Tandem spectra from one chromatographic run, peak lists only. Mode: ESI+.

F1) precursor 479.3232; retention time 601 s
Product m/z|I(rel) [%]
479.328|100.00
98.984|38.16
311.133|16.43
477.288|16.19
267.150|13.53
435.358|13.28
477.473|7.49
283.168|6.76
119.081|6.28
185.121|6.04
203.130|6.04
421.250|6.04
159.088|5.31
211.093|5.31
477.401|5.31
133.083|5.07
436.366|5.07
311.073|4.83
357.267|4.83
477.340|4.83
328.913|4.59
476.448|4.35

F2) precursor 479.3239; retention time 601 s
Product m/z|I(rel) [%]
479.323|100.00
98.983|35.40
311.140|11.89
477.412|10.27
435.263|9.46
420.232|8.92
423.425|8.65
330.848|7.57
419.271|7.57
433.246|7.30
99.116|6.76
267.171|6.76
476.262|6.76
477.192|6.76
460.374|6.22
247.166|5.94
327.111|5.94
477.267|5.94
431.348|5.40
241.234|5.14
198.186|4.60
292.115|4.32

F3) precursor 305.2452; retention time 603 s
Product m/z|I(rel) [%]
171.126|100.00
303.145|59.99
288.156|48.87
180.945|37.78
287.132|37.78
105.069|35.54

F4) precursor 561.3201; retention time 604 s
Product m/z|I(rel) [%]
264.268|100.00
546.525|79.00
559.383|69.48
561.325|65.92
282.279|13.54
124.086|11.02
265.267|8.92
559.508|8.92
262.244|7.24
547.530|7.14
107.085|6.71
515.322|6.61
279.225|5.04
515.192|4.51
516.505|4.41
558.390|4.41

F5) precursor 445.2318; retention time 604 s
Product m/z|I(rel) [%]
443.329|100.00
443.289|39.60
427.345|32.31
167.182|31.26
227.074|26.04
345.265|26.04
167.067|25.00
83.081|22.93
137.133|22.93
177.110|22.93
399.238|16.67

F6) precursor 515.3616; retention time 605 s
Product m/z|I(rel) [%]
515.355|100.00
457.349|7.19
470.309|6.69
479.321|5.69
342.896|5.52
257.273|5.35
512.500|5.35
167.072|4.85
391.250|4.35
425.828|4.35
130.937|4.18
140.068|4.01
361.761|4.01
227.201|3.68
369.231|3.68
175.033|3.18
411.385|3.01
173.135|2.84

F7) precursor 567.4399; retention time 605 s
Product m/z|I(rel) [%]
264.270|100.00
546.524|61.57
282.280|40.04
547.525|31.42
548.536|28.39
265.269|23.45
266.282|19.93
549.551|16.91
262.254|15.78
565.562|14.04
284.291|10.37
564.341|10.21
565.336|8.45
204.813|7.50
550.560|6.86
252.270|6.54
310.306|6.38
153.126|5.58
310.329|5.58
502.391|5.58
302.284|5.26
530.516|5.26

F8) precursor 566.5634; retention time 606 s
Product m/z|I(rel) [%]
264.268|100.00
546.525|74.61
548.538|54.05
547.523|38.33
310.312|35.52
282.278|29.44
284.290|27.42
549.548|25.12
285.184|23.10
327.341|17.52
327.229|17.26
266.276|12.94
564.377|12.44
528.511|10.91
563.376|10.15
513.235|9.14
132.106|8.63
263.252|8.37
265.272|8.37
302.317|8.37
563.305|8.37
167.142|8.12

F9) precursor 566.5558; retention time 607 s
Product m/z|I(rel) [%]
566.550|100.00
548.534|68.51
264.268|50.59
547.538|49.17
282.279|31.49
546.525|24.58
563.371|19.09
284.285|17.19
549.537|17.19
265.253|16.22
550.545|16.22
564.426|15.99
310.308|15.75
564.383|15.52
283.270|15.27
564.482|10.98
265.287|10.74
302.307|10.74
98.982|10.26
553.265|10.02
129.111|9.78
163.154|9.31

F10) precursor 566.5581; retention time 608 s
Product m/z|I(rel) [%]
548.536|100.00
566.557|74.56
284.295|41.36
264.272|40.92
302.309|37.72
546.526|36.13
549.547|26.81
266.287|24.32
547.524|16.37
327.335|12.05
259.173|11.36
281.297|11.14
285.278|10.68
182.161|9.77
563.515|9.55
283.281|9.32
262.257|8.41
312.303|8.41
94.865|7.95
240.277|7.73
282.280|7.73
459.376|7.73

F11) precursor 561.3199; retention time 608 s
Product m/z|I(rel) [%]
559.384|100.00
561.325|81.10
559.517|21.37
515.321|12.55
282.280|10.96
457.280|10.60
280.233|8.83
517.326|8.13
124.088|7.60
558.531|7.60
559.288|7.42
215.148|6.36
285.126|6.36
548.538|6.36
243.165|5.83
470.396|5.48
546.519|5.48
97.102|5.30
279.242|5.30
226.120|4.95
264.253|4.95
279.151|4.95

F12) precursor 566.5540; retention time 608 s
Product m/z|I(rel) [%]
566.548|100.00
548.538|79.74
284.295|32.47
549.538|23.24
266.286|21.44
550.550|8.91
546.523|8.28
302.307|7.41
267.288|7.01
282.282|6.77
564.502|6.38
303.301|6.07
264.272|5.83
254.286|5.67
564.368|5.52
530.533|5.12
310.315|4.81
563.344|4.65
283.280|4.49
141.151|4.18
546.458|4.02
563.532|3.94

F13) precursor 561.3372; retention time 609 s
Product m/z|I(rel) [%]
559.382|100.00
124.090|20.89
548.546|18.12
559.516|13.21
515.330|12.79
513.376|11.94
457.275|11.72
262.255|10.45
264.273|10.02
559.252|9.59
559.303|9.38
282.279|7.89
284.292|7.89
388.221|7.89
139.110|7.25
272.175|7.25
209.041|7.04
558.481|6.82
125.089|6.61
299.149|6.18
204.148|5.97
559.140|5.97

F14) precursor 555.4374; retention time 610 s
Product m/z|I(rel) [%]
555.434|100.00
327.228|32.67
273.187|16.87
264.269|15.67
534.521|11.72
553.360|8.17
535.540|7.24
328.229|6.46
516.506|6.19
274.187|5.66
550.863|5.53
261.160|4.35
283.262|4.35
151.152|3.95
335.373|3.95
487.355|3.95
553.300|3.95
87.044|3.56
102.097|3.56
240.278|3.42
509.504|3.42
165.085|3.03

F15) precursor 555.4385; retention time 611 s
Product m/z|I(rel) [%]
555.434|100.00
327.226|65.09
273.182|23.13
328.227|14.54
534.565|9.00
535.536|8.45
278.283|7.89
145.083|6.93
534.513|6.79
261.170|6.65
274.181|6.65
264.268|6.37
279.294|6.09
283.265|5.82
315.812|5.68
310.330|5.54
266.285|5.26
434.265|4.57
553.295|4.43
299.190|4.29
87.042|3.88
225.044|3.74

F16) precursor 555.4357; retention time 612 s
Product m/z|I(rel) [%]
555.438|100.00
273.180|45.51
553.346|23.60
327.221|23.41
534.529|16.66
328.232|11.80
274.184|9.74
273.074|9.36
553.294|8.61
137.104|8.05
117.089|7.68
382.027|6.93
311.287|6.37
279.286|6.18
133.102|5.99
225.058|5.80
324.023|5.43
535.346|5.43
552.347|4.87
552.562|4.87
552.649|4.87
553.491|4.87

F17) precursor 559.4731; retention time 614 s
Product m/z|I(rel) [%]
559.468|100.00
457.274|37.26
557.373|23.33
556.436|20.89
515.318|20.20
97.103|14.98
305.264|14.63
187.140|12.19
305.220|12.19
412.271|11.49
124.087|10.80
312.331|9.75
77.928|9.40
331.166|9.40
556.551|9.06
125.097|8.71
516.325|8.36
474.336|8.01
245.231|7.66
311.296|7.66
469.304|7.66
522.260|7.66

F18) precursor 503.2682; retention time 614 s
Product m/z|I(rel) [%]
501.327|100.00
457.281|66.39
432.381|28.58
487.452|26.05
243.081|21.01
500.163|20.17
501.449|20.17
500.339|17.65
415.247|15.96
484.430|14.29
458.280|13.45

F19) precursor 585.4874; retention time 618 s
Product m/z|I(rel) [%]
585.482|100.00
582.860|4.61
583.888|4.33
303.220|4.24
264.184|3.41
310.311|2.85
400.413|2.85
228.182|2.67
311.300|2.67
312.299|2.58
378.249|2.58
555.442|2.58
582.458|2.49
155.080|2.39
183.110|2.39
582.368|2.39
304.233|2.30
305.241|2.21
557.986|2.12
325.250|2.03
583.450|2.03
198.085|1.93

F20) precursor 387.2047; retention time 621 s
Product m/z|I(rel) [%]
385.254|100.00
341.197|32.50
385.291|26.10
135.118|16.25
341.163|14.29
191.179|13.79
168.073|10.35
384.373|9.85

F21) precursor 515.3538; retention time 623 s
Product m/z|I(rel) [%]
515.356|100.00
512.488|7.44
101.074|5.37
513.343|5.37
513.400|5.37
232.119|4.54
276.116|4.27
513.040|4.27
473.499|4.13
209.015|3.99
257.262|3.72
262.200|3.72
512.394|3.72
469.329|3.44
513.490|3.31
227.196|2.89
284.267|2.89
256.259|2.75
474.015|2.75
424.418|2.34
160.077|2.20
421.209|2.20

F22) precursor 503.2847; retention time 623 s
Product m/z|I(rel) [%]
503.281|100.00
457.274|7.59
500.500|6.13
501.339|5.55
216.263|5.40
460.818|4.96
377.197|4.82
501.316|3.94
457.349|3.80
501.466|3.65
459.284|3.36
399.237|3.07
500.364|2.48

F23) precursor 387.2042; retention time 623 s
Product m/z|I(rel) [%]
385.252|100.00
341.191|38.72
385.218|27.42
324.809|25.81
342.205|24.20
146.013|22.58
295.195|20.97
372.239|20.97
357.776|20.16
385.410|19.36
375.783|17.75
361.113|15.32
357.867|14.52
371.225|13.71
356.007|12.91

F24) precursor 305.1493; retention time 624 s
Product m/z|I(rel) [%]
303.277|100.00
303.317|100.00
303.172|78.75
303.237|78.75
259.078|75.72
303.150|66.67
302.260|60.60
257.258|57.56
179.104|54.53

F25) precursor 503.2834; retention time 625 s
Product m/z|I(rel) [%]
503.286|100.00
457.273|12.71
501.338|11.87
195.096|6.57
98.982|5.93
411.270|5.72
451.331|4.87
399.235|4.66
435.266|4.66
501.227|4.66
359.218|4.24
500.329|4.24
87.051|4.03
455.304|4.03
311.179|3.81
473.202|3.60

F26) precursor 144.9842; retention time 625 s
Product m/z|I(rel) [%]
121.967|100.00
131.961|35.57

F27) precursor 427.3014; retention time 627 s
Product m/z|I(rel) [%]
427.307|100.00
165.087|29.20
425.302|15.55
424.372|10.47
425.235|10.47
241.198|10.16
425.393|9.52
133.086|8.57
351.219|8.57
425.362|8.57
373.369|7.62
394.210|6.67
317.241|6.03
281.168|5.71
191.111|5.40
328.299|5.08

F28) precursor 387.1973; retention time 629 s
Product m/z|I(rel) [%]
387.198|100.00
385.254|54.30
341.192|16.46
341.168|9.05
385.215|6.59
176.134|4.94
254.022|4.53
342.205|3.29

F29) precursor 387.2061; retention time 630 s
Product m/z|I(rel) [%]
385.253|100.00
341.191|52.38
385.293|22.46
283.144|15.50
342.211|15.50
383.184|14.97
328.230|8.55
371.220|8.55

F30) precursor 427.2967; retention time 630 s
Product m/z|I(rel) [%]
427.300|100.00
175.111|13.22
155.178|10.00
271.160|9.68
425.461|9.68
312.029|8.06
425.211|6.77
300.233|6.45
425.253|6.13
423.053|5.48
425.295|5.16

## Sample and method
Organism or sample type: Homo sapiens
Acquired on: maXis impact HD
Preparation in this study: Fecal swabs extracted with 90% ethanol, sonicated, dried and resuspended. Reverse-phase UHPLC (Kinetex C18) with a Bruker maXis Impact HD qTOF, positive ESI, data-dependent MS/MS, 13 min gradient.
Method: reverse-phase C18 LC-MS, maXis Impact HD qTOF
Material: stool (fecal swab)
Extract: 90% ethanol-water
Project: American Gut Phase 1 - Metabolomics
Tags: human, stool, fecal, metabolome
MassIVE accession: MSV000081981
